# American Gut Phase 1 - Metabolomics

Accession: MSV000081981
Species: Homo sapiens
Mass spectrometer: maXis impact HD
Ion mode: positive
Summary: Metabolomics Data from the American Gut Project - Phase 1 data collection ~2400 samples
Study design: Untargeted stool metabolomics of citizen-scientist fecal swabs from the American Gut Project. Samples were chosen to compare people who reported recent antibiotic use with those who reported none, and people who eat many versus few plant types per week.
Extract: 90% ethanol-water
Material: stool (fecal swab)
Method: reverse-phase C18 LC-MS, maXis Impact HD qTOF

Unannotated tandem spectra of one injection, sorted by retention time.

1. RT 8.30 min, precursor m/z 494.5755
peak(85.0986, 36) peak(89.0582, 27) peak(98.9856, 100) peak(145.0659, 49) peak(177.1647, 16) peak(199.1706, 26) peak(234.1582, 26) peak(267.0345, 16) peak(370.7312, 35) peak(435.3611, 26) peak(437.1924, 29) peak(491.3261, 26)

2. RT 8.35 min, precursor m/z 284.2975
peak(84.0775, 67) peak(85.0865, 62) peak(91.0537, 33) peak(95.0336, 100) peak(103.0607, 60) peak(121.1015, 58) peak(133.0826, 48) peak(168.0950, 79) peak(173.1022, 46) peak(181.0490, 69) peak(209.8807, 62) peak(266.2886, 54)

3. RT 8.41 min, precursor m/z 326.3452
peak(91.0208, 5) peak(97.1005, 7) peak(113.0573, 5) peak(154.1280, 6) peak(281.2448, 5) peak(284.2957, 33) peak(285.2771, 10) peak(285.2894, 11) peak(326.3414, 100)

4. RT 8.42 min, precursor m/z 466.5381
peak(167.0674, 3) peak(174.0961, 4) peak(226.0474, 7) peak(227.2004, 3) peak(227.2316, 4) peak(268.1501, 7) peak(286.0102, 4) peak(353.7346, 5) peak(412.8155, 3) peak(463.3227, 5) peak(463.4572, 4) peak(464.1902, 7) peak(464.3635, 4) peak(466.5378, 100)

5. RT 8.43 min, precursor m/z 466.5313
peak(109.0601, 5) peak(109.1033, 4) peak(133.0894, 6) peak(195.1213, 6) peak(225.0384, 4) peak(226.0423, 5) peak(227.2012, 11) peak(283.0372, 4) peak(347.1651, 8) peak(388.3528, 4) peak(398.1416, 7) peak(464.2979, 6) peak(464.3580, 4) peak(466.5382, 100)

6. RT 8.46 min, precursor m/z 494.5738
peak(98.9838, 100) peak(111.1173, 22) peak(133.9816, 18) peak(203.1265, 17) peak(210.0582, 21) peak(217.8929, 14) peak(247.2327, 19) peak(260.1642, 22) peak(267.1451, 18) peak(406.0732, 22) peak(435.2612, 19) peak(453.8891, 31) peak(492.1700, 17) peak(492.8541, 22)

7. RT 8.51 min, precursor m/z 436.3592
peak(98.9833, 100) peak(116.9936, 4) peak(169.1866, 5) peak(180.9781, 12) peak(199.9842, 4) peak(267.1693, 8) peak(268.0926, 5) peak(334.3225, 5) peak(417.1347, 6) peak(434.2923, 6)

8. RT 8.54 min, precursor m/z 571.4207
peak(81.0309, 22) peak(115.0749, 21) peak(115.1120, 90) peak(117.0908, 62) peak(173.1522, 91) peak(185.1316, 21) peak(214.1541, 64) peak(231.1923, 35) peak(243.1742, 21) peak(272.1985, 21) peak(289.2356, 23) peak(568.5659, 30) peak(569.4058, 100) peak(571.4194, 76)

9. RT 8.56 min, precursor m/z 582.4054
peak(81.0732, 12) peak(87.0469, 11) peak(115.1110, 26) peak(131.0824, 11) peak(173.1563, 21) peak(212.1383, 11) peak(214.1562, 11) peak(227.2005, 18) peak(272.1972, 20) peak(311.2951, 15) peak(312.3016, 12) peak(579.9227, 16) peak(580.3487, 11) peak(582.4053, 100)

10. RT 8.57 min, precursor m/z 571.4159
peak(81.0301, 38) peak(115.0764, 17) peak(115.1109, 85) peak(117.0920, 16) peak(133.0849, 16) peak(173.1544, 100) peak(185.1326, 34) peak(214.1502, 20) peak(227.1963, 20) peak(231.1900, 21) peak(261.2113, 19) peak(369.2592, 26) peak(569.4000, 35) peak(571.4197, 26)

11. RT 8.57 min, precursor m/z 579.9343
peak(81.0311, 32) peak(102.0541, 33) peak(115.1096, 87) peak(117.0898, 46) peak(125.0919, 37) peak(173.1529, 65) peak(185.1341, 100) peak(188.1494, 32) peak(215.1585, 32) peak(231.1989, 50) peak(330.2430, 59) peak(340.3197, 37) peak(359.2632, 33) peak(536.5787, 42)

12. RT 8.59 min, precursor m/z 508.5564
peak(101.0958, 3) peak(117.0884, 5) peak(232.1596, 2) peak(233.0641, 2) peak(256.2637, 10) peak(257.2807, 5) peak(264.2467, 3) peak(283.1633, 2) peak(284.2872, 6) peak(300.8201, 2) peak(311.3070, 4) peak(491.4321, 6) peak(493.7337, 3) peak(508.5489, 100)

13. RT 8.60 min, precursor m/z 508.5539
peak(108.0916, 68) peak(115.0786, 64) peak(157.1179, 39) peak(174.1163, 47) peak(175.1307, 39) peak(177.0869, 30) peak(214.9888, 29) peak(256.2641, 100) peak(258.2666, 44) peak(283.1781, 55) peak(311.3039, 59) peak(371.2041, 35) peak(415.8997, 36) peak(506.3974, 38)

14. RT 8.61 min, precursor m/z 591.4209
peak(83.0911, 17) peak(117.0887, 11) peak(170.1130, 10) peak(221.1389, 11) peak(227.1979, 68) peak(264.2678, 10) peak(294.2055, 11) peak(310.3072, 24) peak(311.2986, 22) peak(410.3164, 11) peak(576.5949, 11) peak(588.3964, 39) peak(589.3815, 31) peak(591.4268, 100)

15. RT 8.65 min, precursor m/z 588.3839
peak(87.0433, 21) peak(117.0867, 20) peak(227.1974, 86) peak(228.2051, 21) peak(283.2650, 15) peak(291.2358, 15) peak(301.6971, 17) peak(444.2110, 20) peak(555.4497, 16) peak(568.0005, 17) peak(585.5571, 18) peak(585.9009, 43) peak(586.4010, 51) peak(588.3842, 100)

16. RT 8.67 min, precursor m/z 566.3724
peak(117.0912, 8) peak(133.1030, 7) peak(183.1742, 8) peak(227.2012, 35) peak(228.1995, 11) peak(280.2614, 8) peak(281.2964, 8) peak(282.2794, 25) peak(301.1988, 11) peak(327.3460, 7) peak(563.8963, 12) peak(564.3878, 12) peak(564.4239, 7) peak(566.3747, 100)

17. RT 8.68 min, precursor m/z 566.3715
peak(117.0896, 8) peak(123.1184, 8) peak(175.0946, 12) peak(183.1781, 10) peak(227.1978, 45) peak(228.2006, 12) peak(282.2772, 33) peak(309.3227, 10) peak(310.3156, 19) peak(389.2616, 8) peak(554.3788, 7) peak(563.8928, 12) peak(564.3906, 22) peak(566.3721, 100)

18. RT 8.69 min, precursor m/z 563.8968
peak(123.1197, 17) peak(148.0402, 18) peak(227.1982, 100) peak(234.2412, 18) peak(282.2811, 38) peak(285.2661, 18) peak(309.3197, 18) peak(310.3048, 24) peak(311.3099, 26) peak(327.3333, 27) peak(561.3256, 41) peak(561.4114, 29) peak(562.3353, 49) peak(563.8895, 27)

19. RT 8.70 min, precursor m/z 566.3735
peak(85.1042, 12) peak(89.0617, 11) peak(169.1605, 11) peak(227.2009, 47) peak(228.1970, 20) peak(282.2769, 67) peak(283.2611, 14) peak(298.2663, 12) peak(301.1985, 14) peak(310.3099, 48) peak(501.8110, 12) peak(518.3546, 13) peak(563.3788, 11) peak(566.3729, 100)

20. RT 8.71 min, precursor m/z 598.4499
peak(81.0306, 16) peak(87.0433, 25) peak(115.1107, 47) peak(117.0886, 29) peak(173.1530, 58) peak(175.1298, 11) peak(214.1581, 34) peak(231.1956, 16) peak(232.1968, 12) peak(233.1802, 12) peak(234.1730, 11) peak(429.2918, 17) peak(595.5191, 12) peak(598.4440, 100)

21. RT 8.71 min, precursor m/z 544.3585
peak(117.0875, 11) peak(165.1086, 11) peak(175.1360, 10) peak(200.1212, 13) peak(227.1977, 54) peak(257.1622, 10) peak(300.2806, 17) peak(309.2261, 10) peak(341.1933, 10) peak(507.2647, 12) peak(541.3687, 11) peak(541.8777, 11) peak(542.3883, 18) peak(544.3572, 100)

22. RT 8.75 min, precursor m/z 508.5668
peak(98.9793, 42) peak(133.0848, 38) peak(175.1301, 46) peak(225.1272, 39) peak(227.1971, 74) peak(242.2858, 43) peak(256.2620, 100) peak(257.2643, 50) peak(283.1718, 59) peak(340.3634, 35) peak(360.8922, 45) peak(432.8835, 47) peak(447.2210, 53) peak(505.2765, 36)

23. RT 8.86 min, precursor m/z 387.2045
peak(95.0834, 7) peak(133.0905, 11) peak(141.0933, 5) peak(193.1073, 6) peak(254.8443, 10) peak(299.0630, 5) peak(355.0610, 8) peak(371.2290, 7) peak(381.8383, 5) peak(385.2590, 13) peak(385.2854, 20) peak(387.2014, 100)

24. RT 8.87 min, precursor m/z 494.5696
peak(85.1002, 2) peak(87.0453, 3) peak(133.0879, 2) peak(227.1991, 4) peak(241.2667, 2) peak(243.2837, 3) peak(257.2209, 3) peak(312.2918, 3) peak(315.3908, 2) peak(360.1521, 3) peak(367.7231, 2) peak(467.3485, 2) peak(492.5360, 4) peak(494.5679, 100)

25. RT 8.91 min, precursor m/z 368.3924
peak(95.0847, 8) peak(111.1138, 6) peak(114.0965, 11) peak(123.1249, 11) peak(132.1004, 6) peak(144.1375, 16) peak(207.9266, 5) peak(227.1037, 7) peak(233.1683, 8) peak(293.0701, 5) peak(349.3353, 6) peak(356.0502, 9) peak(366.3566, 5) peak(368.3895, 100)

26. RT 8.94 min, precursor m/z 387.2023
peak(97.0653, 6) peak(156.1399, 6) peak(163.1524, 5) peak(198.1464, 6) peak(206.1917, 5) peak(236.9818, 4) peak(283.2621, 7) peak(341.1846, 22) peak(371.1831, 5) peak(385.2044, 5) peak(385.2817, 15) peak(385.3309, 5) peak(387.2000, 100)

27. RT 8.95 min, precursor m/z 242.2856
peak(85.1013, 2) peak(99.1177, 4) peak(164.9448, 5) peak(230.8681, 3) peak(240.2301, 3) peak(242.2819, 100)

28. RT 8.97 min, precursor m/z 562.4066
peak(117.0913, 6) peak(281.2966, 20) peak(282.2780, 100) peak(283.2823, 7) peak(299.3042, 22) peak(309.3281, 12) peak(310.3102, 97) peak(311.3158, 10) peak(327.3337, 11) peak(559.3818, 8) peak(560.3773, 5)

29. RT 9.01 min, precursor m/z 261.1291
peak(233.8912, 9) peak(246.0364, 14) peak(261.1317, 100)

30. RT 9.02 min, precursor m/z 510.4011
peak(133.0814, 5) peak(161.0814, 4) peak(256.2682, 4) peak(284.2920, 8) peak(365.2460, 5) peak(507.3235, 7) peak(508.3339, 5) peak(508.5468, 100)

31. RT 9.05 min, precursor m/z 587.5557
peak(87.0449, 4) peak(115.1108, 6) peak(186.1303, 5) peak(273.1214, 5) peak(311.2943, 8) peak(349.2607, 5) peak(531.2443, 6) peak(584.4386, 5) peak(584.4755, 8) peak(584.5410, 4) peak(584.5812, 7) peak(585.4568, 8) peak(586.0526, 12) peak(587.5488, 100)

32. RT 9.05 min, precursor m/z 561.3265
peak(117.0904, 5) peak(281.2920, 16) peak(282.2784, 100) peak(283.2841, 4) peak(299.3066, 9) peak(309.3273, 14) peak(310.3088, 76) peak(327.3315, 6) peak(351.2354, 4) peak(559.3135, 5) peak(559.3791, 22) peak(561.3333, 14)

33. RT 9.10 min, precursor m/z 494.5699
peak(89.0592, 3) peak(98.9819, 17) peak(171.0213, 2) peak(242.2812, 4) peak(284.8155, 3) peak(294.3020, 2) peak(298.1681, 4) peak(340.2494, 4) peak(436.3842, 4) peak(437.2339, 2) peak(438.8690, 3) peak(491.8220, 3) peak(492.4970, 4) peak(494.5686, 100)

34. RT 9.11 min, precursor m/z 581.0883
peak(174.8755, 60) peak(183.1787, 52) peak(233.1748, 93) peak(273.1852, 55) peak(282.2804, 100) peak(296.2462, 82) peak(310.3112, 63) peak(311.2927, 58) peak(442.0009, 63) peak(535.5474, 64) peak(545.3751, 81) peak(561.4889, 69) peak(578.4038, 87) peak(579.5539, 69)

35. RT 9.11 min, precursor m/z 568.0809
peak(117.0904, 5) peak(281.2924, 13) peak(282.2784, 100) peak(283.2800, 14) peak(299.3069, 15) peak(300.3084, 5) peak(309.3234, 17) peak(310.3096, 82) peak(311.3135, 33) peak(327.3348, 14) peak(328.3412, 4) peak(565.5660, 86) peak(566.5696, 42)

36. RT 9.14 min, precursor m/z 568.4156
peak(117.0890, 6) peak(175.1325, 5) peak(281.2935, 15) peak(282.2784, 100) peak(283.2816, 17) peak(299.3045, 17) peak(300.3108, 7) peak(309.3282, 13) peak(310.3106, 96) peak(311.3108, 23) peak(312.3163, 5) peak(327.3339, 17) peak(565.5641, 79) peak(566.5714, 34)

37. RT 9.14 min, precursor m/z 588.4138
peak(87.0423, 53) peak(107.0863, 41) peak(117.0920, 100) peak(135.0974, 38) peak(186.1236, 55) peak(191.1573, 38) peak(206.9197, 35) peak(273.1844, 87) peak(310.3051, 39) peak(553.3887, 43) peak(558.0204, 77) peak(585.5776, 38) peak(586.4780, 64) peak(588.4093, 55)

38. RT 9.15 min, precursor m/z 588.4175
peak(117.0936, 59) peak(175.1302, 100) peak(177.1163, 38) peak(186.1205, 37) peak(283.2502, 48) peak(283.9747, 38) peak(291.2623, 42) peak(312.3008, 45) peak(475.1705, 37) peak(560.0447, 42) peak(569.3782, 39) peak(585.0667, 49) peak(585.4152, 37) peak(585.9131, 39)

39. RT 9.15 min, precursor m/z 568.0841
peak(117.0889, 10) peak(233.1729, 4) peak(281.2926, 13) peak(282.2790, 96) peak(283.2834, 20) peak(299.3024, 15) peak(300.3063, 4) peak(309.3261, 16) peak(310.3105, 100) peak(311.3143, 19) peak(327.3343, 15) peak(328.3397, 6) peak(565.5695, 56) peak(566.5707, 30)

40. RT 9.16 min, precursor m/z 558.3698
peak(87.0404, 23) peak(227.2051, 58) peak(241.1019, 29) peak(255.2356, 31) peak(283.2615, 46) peak(291.2362, 24) peak(311.2933, 59) peak(515.3165, 56) peak(525.4500, 24) peak(555.4557, 30) peak(556.3400, 31) peak(556.3712, 32) peak(556.5370, 30) peak(558.3747, 100)

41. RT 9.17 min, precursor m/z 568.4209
peak(117.0917, 18) peak(281.2868, 7) peak(282.2775, 100) peak(283.2808, 20) peak(299.3054, 19) peak(309.3278, 19) peak(310.3112, 83) peak(311.3137, 26) peak(327.3367, 18) peak(328.3366, 6) peak(565.5646, 81) peak(566.5669, 40)

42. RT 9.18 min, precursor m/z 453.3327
peak(83.0869, 7) peak(98.9865, 17) peak(105.0732, 9) peak(115.1157, 8) peak(170.1501, 4) peak(187.0344, 34) peak(188.0425, 14) peak(200.2003, 6) peak(213.1629, 5) peak(283.2654, 5) peak(331.8610, 6) peak(436.4132, 5) peak(451.4399, 6) peak(453.3282, 100)

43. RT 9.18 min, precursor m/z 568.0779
peak(115.0728, 4) peak(117.0885, 4) peak(175.1343, 12) peak(281.2892, 11) peak(282.2787, 100) peak(283.2829, 23) peak(299.3072, 12) peak(300.3087, 5) peak(309.3256, 14) peak(310.3097, 99) peak(311.3126, 25) peak(327.3370, 22) peak(565.5672, 65) peak(566.5709, 34)

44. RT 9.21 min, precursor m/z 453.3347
peak(98.9848, 10) peak(133.0823, 6) peak(187.0347, 100) peak(188.0386, 4) peak(190.9042, 10) peak(201.1668, 8) peak(255.2386, 7) peak(284.8222, 5) peak(333.1491, 6) peak(350.0656, 6) peak(367.2500, 8) peak(447.9888, 5) peak(451.2238, 5) peak(453.3308, 70)

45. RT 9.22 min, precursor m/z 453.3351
peak(95.0494, 10) peak(99.0414, 9) peak(170.1506, 6) peak(187.0335, 51) peak(188.0391, 7) peak(188.9064, 6) peak(253.8969, 8) peak(287.0610, 6) peak(424.3450, 5) peak(451.3802, 6) peak(453.3402, 100)

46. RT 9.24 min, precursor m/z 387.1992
peak(111.1137, 7) peak(190.9077, 9) peak(226.0438, 12) peak(284.8101, 6) peak(341.1907, 41) peak(342.2046, 11) peak(349.1697, 8) peak(359.0436, 5) peak(371.2354, 8) peak(384.2704, 10) peak(385.2187, 8) peak(385.2584, 21) peak(385.3662, 8) peak(387.2017, 100)

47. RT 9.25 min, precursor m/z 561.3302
peak(124.0870, 20) peak(222.1611, 8) peak(227.2026, 8) peak(257.0925, 8) peak(281.2940, 11) peak(282.2785, 91) peak(283.2967, 9) peak(307.2663, 9) peak(310.3094, 100) peak(327.3382, 8) peak(492.3817, 9) peak(559.3839, 92) peak(559.5186, 20) peak(561.3292, 39)

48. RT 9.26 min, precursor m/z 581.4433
peak(117.0869, 24) peak(145.0909, 15) peak(175.1282, 11) peak(197.1206, 11) peak(215.1415, 14) peak(267.1714, 11) peak(282.2870, 19) peak(283.2733, 13) peak(287.1819, 11) peak(341.3142, 11) peak(578.3904, 17) peak(579.1090, 12) peak(579.3497, 12) peak(581.4427, 100)

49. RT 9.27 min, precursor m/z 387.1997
peak(89.0623, 13) peak(97.0644, 8) peak(114.0920, 10) peak(221.0913, 7) peak(263.7595, 12) peak(273.2489, 7) peak(325.2326, 7) peak(338.3463, 10) peak(341.2054, 16) peak(342.2022, 10) peak(384.3851, 7) peak(385.2168, 7) peak(385.2502, 16) peak(387.1988, 100)

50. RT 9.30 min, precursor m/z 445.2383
peak(117.0947, 12) peak(217.1023, 7) peak(236.1327, 6) peak(284.9982, 7) peak(307.2966, 7) peak(342.9979, 5) peak(355.1717, 5) peak(359.0088, 6) peak(399.2288, 26) peak(399.3159, 7) peak(443.3222, 35) peak(445.2406, 100)

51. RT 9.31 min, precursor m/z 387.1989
peak(121.0852, 10) peak(184.1276, 9) peak(339.3187, 7) peak(341.1866, 12) peak(369.3307, 7) peak(371.2332, 7) peak(385.1984, 5) peak(385.2335, 5) peak(385.2671, 12) peak(387.1974, 100)

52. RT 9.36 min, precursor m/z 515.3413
peak(85.0999, 97) peak(90.9747, 66) peak(147.1037, 80) peak(277.1953, 66) peak(290.8253, 63) peak(300.7805, 74) peak(309.8695, 63) peak(317.0952, 94) peak(427.2662, 89) peak(445.3145, 69) peak(471.2648, 60) peak(497.4420, 94) peak(497.5042, 69) peak(513.3366, 100)

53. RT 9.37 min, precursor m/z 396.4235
peak(101.0956, 6) peak(158.1416, 6) peak(177.1136, 5) peak(184.8828, 8) peak(196.1614, 9) peak(302.7959, 5) peak(348.3012, 8) peak(376.1067, 5) peak(377.2782, 6) peak(394.2120, 6) peak(394.3129, 5) peak(396.4217, 100)

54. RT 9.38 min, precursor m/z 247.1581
peak(124.0849, 100) peak(125.0863, 9) peak(131.0540, 7) peak(148.0861, 18) peak(149.0863, 11) peak(152.0174, 9) peak(158.0677, 10) peak(165.0931, 7) peak(206.1394, 8) peak(230.1403, 5)

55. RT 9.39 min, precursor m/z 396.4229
peak(123.1214, 5) peak(172.1700, 3) peak(195.1099, 5) peak(213.1656, 6) peak(295.1065, 5) peak(328.1277, 3) peak(330.3739, 3) peak(345.1918, 3) peak(377.1530, 4) peak(385.3262, 5) peak(394.2625, 3) peak(396.4207, 100)

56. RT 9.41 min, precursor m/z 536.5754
peak(281.2912, 30) peak(282.2779, 89) peak(283.2793, 31) peak(284.2976, 14) peak(299.3049, 30) peak(300.3062, 14) peak(314.0715, 9) peak(356.0763, 9) peak(444.8055, 17) peak(475.2736, 10) peak(507.8317, 11) peak(533.3625, 12) peak(534.5191, 18) peak(536.5695, 100)

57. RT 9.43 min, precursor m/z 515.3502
peak(133.0871, 16) peak(134.9858, 8) peak(190.8988, 7) peak(192.1266, 9) peak(193.1652, 10) peak(202.0451, 7) peak(285.1861, 14) peak(370.2385, 8) peak(423.2164, 8) peak(458.3514, 8) peak(469.3378, 15) peak(512.3849, 8) peak(513.3217, 10) peak(515.3527, 100)

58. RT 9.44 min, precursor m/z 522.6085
peak(177.1149, 28) peak(183.1756, 33) peak(190.9015, 100) peak(195.1436, 30) peak(204.1900, 33) peak(243.8539, 40) peak(265.2745, 39) peak(270.3062, 25) peak(284.1581, 28) peak(289.1130, 32) peak(436.9779, 28) peak(503.0891, 40) peak(509.4237, 27) peak(520.5834, 52)

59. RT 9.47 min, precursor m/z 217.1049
peak(80.9489, 11) peak(156.1368, 5) peak(217.1032, 100)

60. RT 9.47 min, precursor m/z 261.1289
peak(192.0087, 6) peak(261.1291, 100)

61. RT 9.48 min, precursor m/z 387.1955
peak(81.0348, 8) peak(89.0587, 10) peak(115.0784, 6) peak(177.1185, 9) peak(277.1078, 6) peak(339.3445, 10) peak(341.1970, 18) peak(342.1906, 7) peak(346.0931, 8) peak(371.2330, 5) peak(372.2222, 6) peak(385.2543, 26) peak(385.2854, 9) peak(387.1998, 100)

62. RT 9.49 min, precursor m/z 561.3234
peak(117.0907, 5) peak(161.1012, 7) peak(282.2793, 24) peak(299.3116, 9) peak(309.3197, 7) peak(310.3051, 30) peak(333.1259, 6) peak(412.2515, 9) peak(457.2848, 7) peak(512.2350, 7) peak(515.3249, 13) peak(559.1351, 6) peak(559.3842, 74) peak(561.3280, 100)

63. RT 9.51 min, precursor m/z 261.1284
peak(121.0662, 8) peak(130.0667, 4) peak(231.0281, 6) peak(261.1320, 100)

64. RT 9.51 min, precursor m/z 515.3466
peak(168.9134, 7) peak(171.1335, 6) peak(190.9027, 10) peak(247.1631, 5) peak(282.3180, 6) peak(363.1589, 6) peak(364.1836, 5) peak(385.2943, 6) peak(390.7572, 5) peak(415.2312, 6) peak(467.3610, 11) peak(469.3153, 6) peak(513.3788, 10) peak(515.3530, 100)

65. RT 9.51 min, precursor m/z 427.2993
peak(87.0494, 10) peak(133.0907, 7) peak(175.1297, 6) peak(186.0985, 5) peak(215.1971, 8) peak(271.1539, 8) peak(310.2968, 5) peak(425.2947, 10) peak(425.4916, 8) peak(427.3049, 100)

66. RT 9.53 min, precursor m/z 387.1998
peak(80.9447, 5) peak(187.0099, 7) peak(205.1655, 6) peak(225.0476, 5) peak(237.0899, 4) peak(300.0588, 8) peak(339.3473, 6) peak(342.1932, 6) peak(383.7820, 5) peak(385.2242, 6) peak(385.2564, 23) peak(387.2001, 100)

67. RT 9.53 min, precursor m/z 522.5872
peak(125.0651, 21) peak(176.0605, 27) peak(190.9032, 100) peak(191.8967, 20) peak(223.0611, 22) peak(225.0382, 29) peak(323.2166, 20) peak(444.2550, 27) peak(507.4266, 22) peak(511.3059, 22) peak(516.3696, 21) peak(519.3309, 28) peak(520.5155, 21) peak(520.5532, 69)

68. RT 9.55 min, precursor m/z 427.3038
peak(90.9749, 8) peak(142.1545, 6) peak(164.0792, 7) peak(174.0143, 8) peak(285.2254, 5) peak(425.2751, 14) peak(427.3028, 100)

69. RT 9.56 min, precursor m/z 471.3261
peak(80.9482, 7) peak(89.0604, 7) peak(203.0257, 7) peak(207.0780, 6) peak(218.9391, 8) peak(231.1153, 7) peak(283.2529, 6) peak(318.1471, 5) peak(453.2892, 5) peak(454.3745, 6) peak(469.1659, 5) peak(469.2492, 11) peak(469.5366, 7) peak(471.3285, 100)

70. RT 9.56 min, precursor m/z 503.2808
peak(165.9213, 6) peak(201.1639, 5) peak(252.1775, 7) peak(272.1519, 6) peak(283.2646, 4) peak(284.2980, 6) peak(295.1856, 4) peak(317.8012, 4) peak(387.2199, 4) peak(445.2417, 7) peak(457.2613, 19) peak(485.3518, 5) peak(501.3472, 21) peak(503.2851, 100)

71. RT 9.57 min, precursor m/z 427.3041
peak(96.9217, 6) peak(126.0331, 7) peak(165.0842, 7) peak(167.0499, 7) peak(171.1348, 5) peak(209.9650, 7) peak(232.2200, 11) peak(331.2033, 4) peak(345.0971, 10) peak(369.1932, 7) peak(381.0449, 4) peak(424.4460, 5) peak(425.1871, 7) peak(427.3044, 100)

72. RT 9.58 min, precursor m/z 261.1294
peak(90.9777, 8) peak(190.9977, 8) peak(218.8678, 5) peak(259.1272, 12) peak(261.1295, 100)

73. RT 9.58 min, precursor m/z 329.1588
peak(137.1311, 66) peak(162.9917, 39) peak(209.0714, 57) peak(269.1159, 64) peak(270.2612, 57) peak(282.8202, 100) peak(283.1491, 50)

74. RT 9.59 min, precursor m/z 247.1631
peak(90.9759, 6) peak(107.0589, 6) peak(124.0852, 100) peak(148.0865, 17) peak(206.1390, 10) peak(247.1660, 16)

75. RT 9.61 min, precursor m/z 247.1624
peak(124.0483, 8) peak(124.0872, 100) peak(125.0929, 11) peak(126.0899, 5) peak(148.0862, 16) peak(149.0820, 4) peak(165.1086, 6) peak(189.1169, 11) peak(206.1492, 4) peak(231.1077, 5)

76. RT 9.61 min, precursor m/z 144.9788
peak(86.0593, 5) peak(118.0663, 11) peak(121.9660, 100) peak(123.9666, 7) peak(131.9634, 19) peak(144.9795, 22)

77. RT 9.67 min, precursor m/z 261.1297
peak(175.0608, 4) peak(229.8009, 6) peak(261.1310, 100)

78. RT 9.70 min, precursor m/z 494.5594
peak(98.9855, 4) peak(140.0662, 3) peak(194.9983, 2) peak(242.2809, 3) peak(245.9879, 2) peak(267.1707, 3) peak(271.1887, 2) peak(321.2057, 3) peak(380.8105, 4) peak(422.8331, 3) peak(435.2758, 3) peak(437.1954, 2) peak(489.5934, 4) peak(494.5642, 100)

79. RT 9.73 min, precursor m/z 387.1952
peak(183.0600, 5) peak(195.2111, 5) peak(217.1296, 4) peak(275.0712, 6) peak(279.2293, 6) peak(283.1451, 5) peak(341.1962, 5) peak(371.2317, 12) peak(372.1605, 4) peak(385.2623, 35) peak(387.1995, 100)

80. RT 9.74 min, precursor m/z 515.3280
peak(117.0880, 77) peak(260.8398, 81) peak(263.1196, 71) peak(291.1572, 81) peak(309.1868, 61) peak(370.2209, 81) peak(381.2184, 100) peak(425.7365, 71) peak(457.3444, 90) peak(469.3214, 68) peak(489.8082, 77) peak(512.2497, 71) peak(513.4448, 94) peak(513.5176, 61)

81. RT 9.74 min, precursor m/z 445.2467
peak(85.1015, 26) peak(89.0560, 23) peak(140.0703, 23) peak(190.9075, 19) peak(191.1144, 20) peak(235.1142, 21) peak(241.0989, 20) peak(257.1347, 17) peak(268.9467, 19) peak(341.0197, 19) peak(399.2363, 40) peak(407.2995, 21) peak(443.1642, 25) peak(443.3267, 100)

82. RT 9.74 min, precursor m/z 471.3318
peak(87.0432, 6) peak(188.1721, 8) peak(221.1345, 5) peak(243.2937, 8) peak(302.8934, 6) peak(423.3262, 5) peak(448.3505, 6) peak(461.6877, 5) peak(468.1464, 5) peak(468.3191, 5) peak(468.5324, 12) peak(469.2218, 6) peak(469.3819, 14) peak(471.3304, 100)

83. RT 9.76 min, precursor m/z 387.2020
peak(125.0975, 5) peak(140.0664, 6) peak(339.3411, 4) peak(341.1963, 9) peak(343.7443, 6) peak(385.2555, 22) peak(385.3057, 16) peak(387.2000, 100)

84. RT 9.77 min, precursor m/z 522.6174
peak(80.9473, 23) peak(87.0440, 23) peak(187.1385, 23) peak(190.8981, 100) peak(208.9101, 27) peak(223.0608, 21) peak(270.2499, 23) peak(271.3093, 26) peak(281.2378, 22) peak(305.9085, 22) peak(359.8043, 23) peak(383.1985, 22) peak(406.1980, 30) peak(480.3222, 32)

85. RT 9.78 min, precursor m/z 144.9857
peak(118.0634, 4) peak(121.9654, 100) peak(123.9632, 6) peak(131.9611, 11)

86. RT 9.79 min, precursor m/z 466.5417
peak(89.0588, 32) peak(153.0886, 39) peak(162.9945, 43) peak(209.0774, 31) peak(239.1518, 29) peak(267.1388, 40) peak(268.1087, 32) peak(319.1908, 25) peak(347.2220, 100) peak(370.9100, 36) peak(401.0022, 26) peak(449.3568, 40) peak(463.3444, 39) peak(463.7759, 29)

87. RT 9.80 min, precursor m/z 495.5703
peak(80.9338, 8) peak(169.1199, 9) peak(175.1476, 7) peak(201.8656, 7) peak(237.0154, 9) peak(257.2423, 9) peak(270.3167, 15) peak(283.1754, 10) peak(480.4479, 13) peak(487.8054, 8) peak(492.3253, 11) peak(493.1732, 7) peak(493.2209, 15) peak(495.5651, 100)

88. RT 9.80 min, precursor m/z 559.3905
peak(87.0427, 100) peak(145.0970, 67) peak(158.9632, 30) peak(204.1253, 32) peak(220.8717, 34) peak(225.0519, 46) peak(226.1178, 45) peak(233.1827, 29) peak(374.9580, 37) peak(457.2734, 39) peak(515.3263, 51) peak(556.3792, 33) peak(556.5344, 72) peak(557.5274, 40)

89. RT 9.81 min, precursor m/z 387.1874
peak(89.0593, 14) peak(133.0848, 9) peak(241.2967, 18) peak(318.9831, 10) peak(329.1623, 9) peak(339.3432, 7) peak(341.1902, 100) peak(342.0367, 15) peak(350.2114, 11) peak(371.2203, 37) peak(385.0832, 9) peak(385.2203, 19) peak(385.2663, 57)

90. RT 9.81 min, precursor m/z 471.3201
peak(90.9756, 37) peak(121.0132, 52) peak(171.1342, 52) peak(188.0291, 41) peak(259.1278, 35) peak(285.2206, 61) peak(401.1566, 33) peak(441.7878, 48) peak(446.8514, 35) peak(468.5372, 100) peak(469.0566, 41) peak(469.1901, 48) peak(469.2987, 54)

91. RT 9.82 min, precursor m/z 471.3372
peak(87.0482, 62) peak(88.0446, 76) peak(164.2000, 67) peak(177.0197, 76) peak(283.2656, 100) peak(300.7767, 58) peak(305.8384, 60) peak(361.8015, 69) peak(383.2237, 51) peak(425.3240, 53) peak(429.2789, 71) peak(468.4970, 91) peak(469.3222, 71) peak(469.5384, 62)
